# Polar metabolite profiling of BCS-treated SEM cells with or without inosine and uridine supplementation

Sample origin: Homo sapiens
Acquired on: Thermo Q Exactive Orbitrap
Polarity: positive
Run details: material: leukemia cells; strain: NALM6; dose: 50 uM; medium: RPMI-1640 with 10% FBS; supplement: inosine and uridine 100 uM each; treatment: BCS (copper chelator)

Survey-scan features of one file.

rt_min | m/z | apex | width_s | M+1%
2.32 | 411.222 | 6.9e5 | 7 | -
2.32 | 327.201 | 6.2e5 | 10 | -
2.32 | 201.160 | 6.0e5 | 22 | -
2.32 | 219.057 | 5.7e5 | 8 | -
2.32 | 118.065 | 5.1e5 | 36 | -
2.32 | 299.161 | 5.0e5 | 13 | -
2.32 | 163.133 | 4.9e5 | 7 | -
2.32 | 764.556 | 4.6e5 | 37 | -
2.34 | 502.040 | 8.0e5 | 11 | -
2.34 | 367.196 | 6.9e5 | 20 | -
2.34 | 484.303 | 6.1e5 | 10 | -
2.34 | 754.568 | 3.6e5 | 16 | -
2.38 | 193.143 | 8.8e5 | 13 | -
2.38 | 618.402 | 4.6e5 | 10 | -
2.38 | 332.149 | 4.3e5 | 8 | -
2.38 | 239.128 | 3.8e5 | 17 | -
2.39 | 741.525 | 5.2e5 | 24 | -
2.39 | 856.582 | 4.0e5 | 33 | -
2.41 | 202.144 | 4.4e5 | 24 | -
2.41 | 224.164 | 4.1e5 | 11 | -
2.41 | 352.132 | 4.0e5 | 6 | -
2.41 | 460.203 | 3.8e5 | 70 | -
2.41 | 760.509 | 3.6e5 | 13 | -
2.41 | 812.671 | 3.3e5 | 11 | -
2.43 | 287.232 | 6.1e5 | 25 | -
2.43 | 357.087 | 5.9e5 | 13 | -
2.43 | 183.102 | 4.9e5 | 8 | -
2.43 | 607.874 | 4.6e5 | 15 | -
2.43 | 180.102 | 4.6e5 | 28 | -
2.43 | 523.079 | 3.8e5 | 26 | -
2.43 | 225.148 | 3.2e5 | 6 | -
2.45 | 358.367 | 8.4e5 | 59 | -
2.45 | 664.458 | 5.1e5 | 37 | -
2.45 | 205.086 | 5.1e5 | 56 | -
2.45 | 135.101 | 4.6e5 | 24 | -
2.45 | 444.379 | 4.1e5 | 49 | -
2.45 | 839.631 | 3.6e5 | 39 | -
2.45 | 310.248 | 3.4e5 | 8 | -
2.47 | 169.086 | 5.5e5 | 22 | -
2.47 | 123.080 | 5.0e5 | 25 | -
2.47 | 91.054 | 4.4e5 | 26 | -
2.47 | 150.027 | 4.2e5 | 9 | -
2.47 | 167.107 | 3.3e5 | 11 | -
2.49 | 314.180 | 6.9e5 | 17 | -
2.49 | 200.164 | 5.0e5 | 41 | -
2.49 | 726.536 | 4.8e5 | 31 | -
2.49 | 270.102 | 4.1e5 | 46 | -
2.49 | 163.133 | 4.1e5 | 17 | -
2.49 | 355.721 | 3.6e5 | 14 | -
2.49 | 454.283 | 3.4e5 | 9 | -
2.51 | 151.087 | 8.4e5 | 20 | -
2.51 | 228.159 | 6.1e5 | 31 | -
2.51 | 156.138 | 4.4e5 | 32 | -
2.51 | 749.528 | 4.1e5 | 23 | -
2.51 | 227.164 | 4.0e5 | 7 | -
2.53 | 366.075 | 8.3e5 | 16 | -
2.53 | 194.081 | 7.8e5 | 14 | -
2.53 | 212.149 | 5.0e5 | 13 | -
2.53 | 177.112 | 3.6e5 | 8 | -
2.55 | 211.096 | 5.5e5 | 31 | -
2.55 | 158.154 | 3.6e5 | 41 | -
2.57 | 133.086 | 6.1e5 | 25 | -
2.57 | 618.067 | 3.7e5 | 18 | -
2.57 | 170.154 | 3.5e5 | 8 | -
2.57 | 787.664 | 3.4e5 | 36 | -
2.57 | 345.231 | 2.9e5 | 9 | -
2.59 | 172.133 | 4.6e5 | 41 | -
2.59 | 327.201 | 4.1e5 | 13 | -
2.59 | 342.191 | 2.7e5 | 8 | -
2.61 | 804.551 | 4.0e5 | 22 | -
2.61 | 128.107 | 3.8e5 | 34 | -
2.61 | 776.554 | 2.8e5 | 6 | -
2.61 | 87.175 | 2.6e5 | 31 | -
2.62 | 417.020 | 8.5e5 | 16 | -
2.62 | 276.195 | 5.9e5 | 59 | -
2.62 | 199.096 | 4.2e5 | 24 | -
2.62 | 227.066 | 3.5e5 | 41 | -
2.62 | 858.598 | 2.9e5 | 5 | -
2.62 | 87.063 | 2.5e5 | 26 | -
2.64 | 84.620 | 1.0e6 | 34 | -
2.64 | 253.128 | 8.6e5 | 14 | -
2.64 | 124.112 | 7.2e5 | 18 | -
2.64 | 192.069 | 6.9e5 | 14 | -
2.64 | 190.097 | 6.9e5 | 9 | -
2.64 | 144.065 | 6.9e5 | 14 | -
2.64 | 214.107 | 3.7e5 | 15 | -
2.64 | 152.107 | 3.6e5 | 22 | -
2.64 | 819.607 | 3.0e5 | 13 | -
2.64 | 760.654 | 2.6e5 | 15 | -
2.66 | 270.154 | 5.5e5 | 15 | -
2.66 | 125.096 | 4.1e5 | 17 | -
2.66 | 135.080 | 3.7e5 | 37 | -
2.66 | 229.154 | 3.1e5 | 32 | -
2.66 | 169.097 | 2.8e5 | 8 | -
2.68 | 168.123 | 8.2e5 | 13 | -
2.68 | 89.060 | 5.0e5 | 25 | -
2.68 | 190.050 | 3.7e5 | 26 | -
2.68 | 216.123 | 3.3e5 | 18 | -
2.68 | 225.196 | 2.9e5 | 9 | -
2.68 | 192.138 | 2.3e5 | 8 | -
2.70 | 104.070 | 3.7e5 | 25 | -
2.70 | 705.526 | 3.0e5 | 10 | -
2.74 | 169.133 | 3.5e5 | 9 | -
2.74 | 548.504 | 2.7e5 | 30 | -
2.74 | 282.279 | 2.5e5 | 12 | -
2.76 | 138.091 | 7.2e5 | 15 | -
2.76 | 110.024 | 4.7e5 | 14 | -
2.76 | 310.110 | 2.4e5 | 5 | -
2.78 | 355.063 | 8.4e5 | 16 | -
2.78 | 341.043 | 4.7e5 | 15 | -
2.78 | 773.622 | 2.3e5 | 25 | -
2.78 | 100.076 | 2.3e5 | 9 | -
2.80 | 785.649 | 2.7e5 | 30 | -
2.82 | 285.094 | 4.7e5 | 78 | -
2.82 | 208.154 | 3.4e5 | 15 | -
2.82 | 648.628 | 2.8e5 | 32 | -
2.82 | 532.384 | 2.4e5 | 8 | -
2.82 | 214.144 | 2.4e5 | 7 | -
2.84 | 206.066 | 7.3e5 | 12 | -
2.84 | 461.358 | 6.5e5 | 44 | -
2.84 | 761.463 | 3.2e5 | 12 | -
2.84 | 150.128 | 2.9e5 | 31 | -
2.84 | 749.584 | 2.5e5 | 24 | -
2.84 | 300.289 | 2.5e5 | 7 | -
2.84 | 791.623 | 2.3e5 | 8 | -
2.84 | 801.617 | 1.8e5 | 7 | -
2.85 | 203.175 | 5.7e5 | 16 | -
2.85 | 174.112 | 3.5e5 | 33 | -
2.85 | 171.048 | 3.3e5 | 18 | -
2.85 | 204.123 | 3.1e5 | 28 | -
2.85 | 116.070 | 2.8e5 | 45 | -
2.85 | 760.510 | 2.0e5 | 22 | -
2.87 | 294.054 | 5.2e5 | 33 | -
2.87 | 377.165 | 2.9e5 | 59 | -
2.87 | 123.092 | 2.6e5 | 9 | -
2.89 | 243.098 | 3.3e5 | 10 | -
2.89 | 102.091 | 2.3e5 | 8 | -
2.89 | 836.541 | 2.1e5 | 11 | -
2.89 | 702.538 | 2.0e5 | 10 | -
2.89 | 90.177 | 2.0e5 | 17 | -
2.91 | 200.055 | 4.1e5 | 17 | -
2.91 | 184.069 | 2.0e5 | 8 | -
2.93 | 234.133 | 5.6e5 | 24 | -
2.93 | 156.102 | 5.5e5 | 21 | -
2.93 | 690.540 | 2.9e5 | 22 | -
2.93 | 136.021 | 2.6e5 | 37 | -
2.93 | 422.977 | 2.2e5 | 15 | -
2.93 | 78.285 | 1.6e5 | 7 | -
2.95 | 878.876 | 8.2e5 | 10 | 34
2.95 | 279.058 | 3.9e5 | 13 | -
2.95 | 124.039 | 2.7e5 | 10 | -
2.95 | 705.524 | 2.3e5 | 17 | -
2.95 | 523.080 | 1.8e5 | 7 | -
2.97 | 209.102 | 6.9e5 | 24 | -
2.97 | 325.102 | 3.7e5 | 36 | -
2.97 | 214.071 | 3.0e5 | 48 | -
2.97 | 232.118 | 2.7e5 | 23 | -
2.97 | 188.092 | 2.3e5 | 22 | -
2.99 | 721.505 | 3.4e5 | 13 | -
2.99 | 359.371 | 1.8e5 | 8 | -
3.01 | 846.903 | 6.3e5 | 15 | 42
3.01 | 428.950 | 3.9e5 | 37 | -
3.01 | 482.905 | 3.9e5 | 13 | -
3.01 | 487.005 | 3.8e5 | 18 | -
3.01 | 620.436 | 3.0e5 | 55 | -
3.01 | 776.554 | 2.7e5 | 28 | -
3.01 | 240.086 | 2.4e5 | 24 | -
3.01 | 444.331 | 2.4e5 | 34 | -
3.01 | 781.591 | 1.8e5 | 8 | -
3.01 | 740.462 | 1.5e5 | 7 | -
3.03 | 171.113 | 7.1e5 | 84 | -
3.03 | 313.102 | 5.1e5 | 16 | -
3.03 | 355.111 | 2.7e5 | 34 | -
3.03 | 421.760 | 2.0e5 | 9 | -
3.03 | 177.066 | 2.0e5 | 23 | -
3.03 | 776.606 | 1.6e5 | 8 | -
3.05 | 576.410 | 3.3e5 | 65 | -
3.05 | 445.725 | 3.2e5 | 28 | 72
3.05 | 804.987 | 2.6e5 | 11 | -
3.05 | 121.039 | 2.4e5 | 15 | -
3.05 | 395.399 | 2.3e5 | 20 | -
3.05 | 190.107 | 1.8e5 | 43 | -
3.05 | 74.060 | 1.5e5 | 8 | -
3.07 | 445.936 | 4.1e5 | 46 | -
3.07 | 71.939 | 3.7e5 | 25 | -
3.07 | 377.145 | 3.0e5 | 11 | -
3.07 | 133.076 | 2.8e5 | 31 | -
3.07 | 183.076 | 2.6e5 | 25 | -
3.07 | 139.050 | 2.4e5 | 20 | -
3.07 | 283.078 | 1.8e5 | 30 | -
3.08 | 446.010 | 8.9e5 | 48 | -
3.08 | 449.968 | 8.0e5 | 37 | -
3.08 | 412.936 | 3.3e5 | 24 | -
3.08 | 261.130 | 2.4e5 | 11 | -
3.08 | 217.070 | 2.3e5 | 9 | -
3.08 | 848.901 | 2.2e5 | 8 | -
3.10 | 258.074 | 2.5e5 | 28 | -
3.10 | 377.734 | 1.8e5 | 8 | -
3.12 | 111.493 | 2.7e5 | 37 | -
3.12 | 227.102 | 2.2e5 | 30 | -
3.14 | 139.086 | 5.0e5 | 14 | -
3.14 | 147.076 | 2.4e5 | 17 | -
3.14 | 341.097 | 2.1e5 | 15 | -
3.14 | 102.091 | 1.8e5 | 25 | -
3.14 | 816.642 | 1.5e5 | 7 | -
3.16 | 202.180 | 5.2e5 | 25 | -
3.16 | 411.944 | 3.9e5 | 37 | -
3.16 | 276.180 | 1.7e5 | 7 | -
3.16 | 764.521 | 1.5e5 | 16 | -
3.18 | 302.050 | 2.8e5 | 13 | -
3.18 | 186.089 | 2.8e5 | 14 | -
3.20 | 137.071 | 6.9e5 | 18 | -
3.20 | 120.068 | 2.7e5 | 16 | -
3.20 | 87.510 | 2.2e5 | 10 | -
3.22 | 202.107 | 8.2e5 | 44 | -
3.22 | 215.066 | 4.0e5 | 34 | -
3.22 | 185.083 | 2.6e5 | 11 | -
3.22 | 146.117 | 1.9e5 | 51 | -
3.22 | 140.070 | 1.5e5 | 10 | -
3.22 | 310.129 | 1.4e5 | 8 | -
3.22 | 473.279 | 1.2e5 | 10 | -
3.24 | 184.097 | 3.6e5 | 44 | -
3.24 | 359.108 | 2.8e5 | 16 | -
3.24 | 211.088 | 1.7e5 | 10 | -
3.26 | 245.095 | 6.0e5 | 36 | -
3.26 | 246.114 | 3.0e5 | 33 | -
3.26 | 197.128 | 2.5e5 | 15 | -
3.26 | 708.488 | 1.8e5 | 9 | -
3.26 | 384.294 | 1.5e5 | 36 | -
3.26 | 196.126 | 1.0e5 | 7 | -
3.28 | 841.947 | 9.7e5 | 46 | 34
3.28 | 449.981 | 3.1e5 | 24 | -
3.28 | 446.236 | 2.7e5 | 11 | -
3.28 | 445.734 | 2.5e5 | 18 | -
3.28 | 72.050 | 1.9e5 | 25 | -
3.28 | 126.055 | 1.9e5 | 36 | -
3.28 | 196.060 | 1.4e5 | 26 | -
3.28 | 749.584 | 1.2e5 | 10 | -
3.30 | 259.081 | 4.7e5 | 34 | -
3.30 | 380.167 | 4.0e5 | 77 | -
3.30 | 215.139 | 3.0e5 | 29 | -
3.30 | 150.055 | 2.9e5 | 18 | -
3.30 | 156.065 | 2.9e5 | 34 | -
3.30 | 171.076 | 2.8e5 | 28 | -
3.30 | 220.129 | 1.6e5 | 15 | -
3.30 | 256.966 | 1.3e5 | 10 | -
3.30 | 822.634 | 1.1e5 | 10 | -
3.31 | 152.071 | 7.5e5 | 16 | -
3.31 | 198.087 | 6.9e5 | 40 | -
3.31 | 229.064 | 3.2e5 | 15 | -
3.31 | 290.086 | 2.7e5 | 14 | -
3.31 | 763.992 | 1.6e5 | 7 | -
3.31 | 257.187 | 1.2e5 | 16 | -
3.33 | 328.139 | 1.9e5 | 16 | -
3.33 | 702.539 | 1.6e5 | 37 | -
3.33 | 430.001 | 1.5e5 | 13 | -
3.33 | 692.556 | 1.5e5 | 13 | -
3.33 | 90.547 | 1.2e5 | 14 | -
3.35 | 438.378 | 2.7e5 | 41 | -
3.35 | 445.719 | 2.1e5 | 16 | -
3.35 | 134.060 | 2.0e5 | 13 | -
3.37 | 87.510 | 1.6e5 | 7 | -
3.39 | 344.116 | 6.7e5 | 28 | -
3.39 | 87.399 | 3.6e5 | 13 | -
3.39 | 95.060 | 2.6e5 | 11 | -
3.39 | 869.942 | 2.3e5 | 43 | -
3.39 | 785.503 | 1.9e5 | 11 | -
3.39 | 247.088 | 1.7e5 | 9 | -
3.39 | 180.065 | 1.7e5 | 22 | -
3.39 | 175.148 | 1.4e5 | 11 | -
3.39 | 730.572 | 1.3e5 | 7 | -
3.41 | 166.097 | 5.7e5 | 33 | -
3.41 | 101.071 | 5.0e5 | 22 | -
3.43 | 294.154 | 5.9e5 | 92 | -
3.43 | 235.007 | 5.7e5 | 14 | -
3.43 | 231.097 | 4.2e5 | 22 | -
3.43 | 413.783 | 3.2e5 | 14 | -
3.43 | 218.138 | 3.1e5 | 16 | -
3.43 | 215.102 | 1.8e5 | 37 | -
3.43 | 159.076 | 1.8e5 | 22 | -
3.43 | 182.066 | 1.5e5 | 10 | -
3.43 | 328.109 | 1.3e5 | 15 | -
3.43 | 172.097 | 1.2e5 | 10 | -
3.43 | 702.564 | 1.0e5 | 10 | -
3.43 | 749.529 | 1.0e5 | 20 | -
3.45 | 131.034 | 5.8e5 | 15 | -
3.45 | 90.108 | 2.3e5 | 20 | -
3.45 | 492.985 | 1.7e5 | 48 | -
3.45 | 627.534 | 1.5e5 | 14 | -
3.45 | 445.927 | 1.4e5 | 6 | -
3.45 | 212.055 | 1.1e5 | 16 | -
3.47 | 537.192 | 1.7e5 | 10 | -
3.47 | 764.600 | 1.6e5 | 23 | -
3.47 | 200.055 | 1.6e5 | 11 | -
3.47 | 188.092 | 1.5e5 | 26 | -
3.47 | 90.547 | 1.3e5 | 6 | -
3.47 | 414.060 | 1.0e5 | 8 | -
3.49 | 168.065 | 5.2e5 | 29 | -
3.49 | 332.330 | 5.1e5 | 34 | -
3.49 | 276.144 | 2.4e5 | 88 | -
3.49 | 252.034 | 1.7e5 | 10 | -
3.49 | 87.510 | 1.5e5 | 5 | -
3.49 | 310.129 | 1.0e5 | 9 | -
3.51 | 186.076 | 5.9e5 | 26 | -
3.51 | 445.733 | 1.8e5 | 10 | -
3.51 | 72.050 | 1.5e5 | 9 | -
3.51 | 785.650 | 1.2e5 | 23 | -
3.52 | 491.983 | 5.5e5 | 128 | -
3.52 | 230.066 | 5.4e5 | 21 | -
3.52 | 164.055 | 1.9e5 | 22 | -
3.52 | 716.523 | 1.2e5 | 5 | -
3.52 | 90.218 | 9.8e4 | 11 | -
3.54 | 414.230 | 4.0e5 | 20 | -
3.54 | 413.787 | 2.8e5 | 18 | -
3.54 | 333.334 | 1.5e5 | 21 | -
3.54 | 608.384 | 1.1e5 | 11 | -
3.54 | 85.394 | 9.9e4 | 31 | -
3.54 | 403.233 | 8.5e4 | 6 | -
3.56 | 127.086 | 5.4e5 | 21 | -
3.56 | 253.104 | 4.3e5 | 116 | -
3.56 | 90.108 | 2.3e5 | 8 | -
3.56 | 90.547 | 1.3e5 | 6 | -
3.56 | 780.457 | 1.2e5 | 7 | -
3.56 | 689.556 | 1.0e5 | 8 | -
3.58 | 87.399 | 2.8e5 | 26 | -
3.58 | 815.632 | 1.5e5 | 29 | -
3.58 | 776.555 | 1.2e5 | 20 | -
3.58 | 706.587 | 1.2e5 | 7 | -
3.58 | 368.315 | 1.1e5 | 6 | -
3.60 | 241.154 | 6.8e5 | 25 | -
3.60 | 232.081 | 6.3e5 | 22 | -
3.60 | 425.287 | 1.7e5 | 47 | -
3.60 | 798.597 | 1.5e5 | 14 | -
3.60 | 81.394 | 1.5e5 | 7 | -
3.60 | 157.097 | 1.4e5 | 22 | -
3.60 | 310.310 | 1.2e5 | 18 | -
3.60 | 308.097 | 1.2e5 | 36 | -
3.60 | 314.341 | 1.1e5 | 13 | -
3.62 | 844.434 | 3.8e5 | 31 | -
3.62 | 155.045 | 2.5e5 | 26 | -
3.62 | 102.091 | 1.6e5 | 29 | -
3.62 | 147.092 | 1.5e5 | 14 | -
3.62 | 395.994 | 1.3e5 | 25 | -
3.62 | 818.928 | 1.2e5 | 10 | -
3.62 | 176.092 | 1.2e5 | 22 | -
3.62 | 290.123 | 1.1e5 | 9 | -
3.62 | 202.216 | 1.0e5 | 21 | -
3.64 | 304.299 | 8.1e5 | 28 | -
3.64 | 403.119 | 1.3e5 | 39 | -
3.64 | 703.543 | 1.1e5 | 16 | -
3.64 | 216.196 | 1.0e5 | 32 | -
3.66 | 111.055 | 2.3e5 | 21 | -
3.66 | 271.092 | 1.8e5 | 24 | -
3.66 | 281.099 | 1.7e5 | 21 | -
3.66 | 170.096 | 1.3e5 | 69 | -
3.66 | 721.504 | 1.2e5 | 30 | -
3.66 | 84.284 | 1.1e5 | 22 | -
3.66 | 284.331 | 9.2e4 | 6 | -
3.66 | 142.123 | 7.4e4 | 9 | -
3.68 | 172.060 | 8.0e5 | 21 | -
3.68 | 604.057 | 1.5e5 | 22 | -
3.68 | 314.146 | 1.4e5 | 17 | -
3.68 | 716.524 | 1.0e5 | 20 | -
3.68 | 254.107 | 1.0e5 | 11 | -
3.68 | 191.143 | 9.6e4 | 5 | -
3.68 | 577.413 | 8.8e4 | 8 | -
3.70 | 162.076 | 5.1e5 | 31 | -
3.70 | 87.511 | 1.1e5 | 44 | -
3.70 | 533.388 | 9.2e4 | 24 | -
3.72 | 150.112 | 6.5e5 | 28 | -
3.72 | 413.773 | 3.6e5 | 13 | -
3.72 | 305.303 | 2.6e5 | 23 | -
3.72 | 173.056 | 1.3e5 | 22 | -
3.72 | 294.115 | 1.1e5 | 10 | -
3.74 | 117.085 | 7.4e5 | 5 | -
3.74 | 414.238 | 3.7e5 | 9 | -
3.74 | 131.049 | 3.3e5 | 33 | -
3.74 | 845.438 | 1.8e5 | 64 | -
3.74 | 178.118 | 1.6e5 | 18 | -
3.74 | 176.105 | 1.4e5 | 17 | -
3.74 | 179.064 | 1.1e5 | 7 | -
3.74 | 681.482 | 7.8e4 | 9 | -
3.75 | 128.101 | 8.7e5 | 10 | -
3.75 | 414.029 | 4.9e5 | 9 | -
3.75 | 158.117 | 3.5e5 | 25 | -
3.75 | 103.054 | 3.1e5 | 26 | -
3.75 | 91.054 | 2.5e5 | 22 | -
3.75 | 158.090 | 1.9e5 | 33 | -
3.75 | 572.085 | 1.8e5 | 24 | -
3.75 | 137.059 | 1.8e5 | 11 | -
3.75 | 239.175 | 1.4e5 | 18 | -
3.75 | 72.050 | 1.2e5 | 7 | -
3.75 | 166.029 | 1.1e5 | 8 | -
3.75 | 255.043 | 1.1e5 | 25 | -
3.75 | 537.192 | 1.1e5 | 24 | -
3.77 | 126.101 | 1.0e6 | 31 | -
3.77 | 111.081 | 3.4e5 | 26 | -
3.77 | 594.030 | 3.1e5 | 18 | -
3.77 | 213.098 | 1.5e5 | 60 | -
3.77 | 114.055 | 1.4e5 | 13 | -
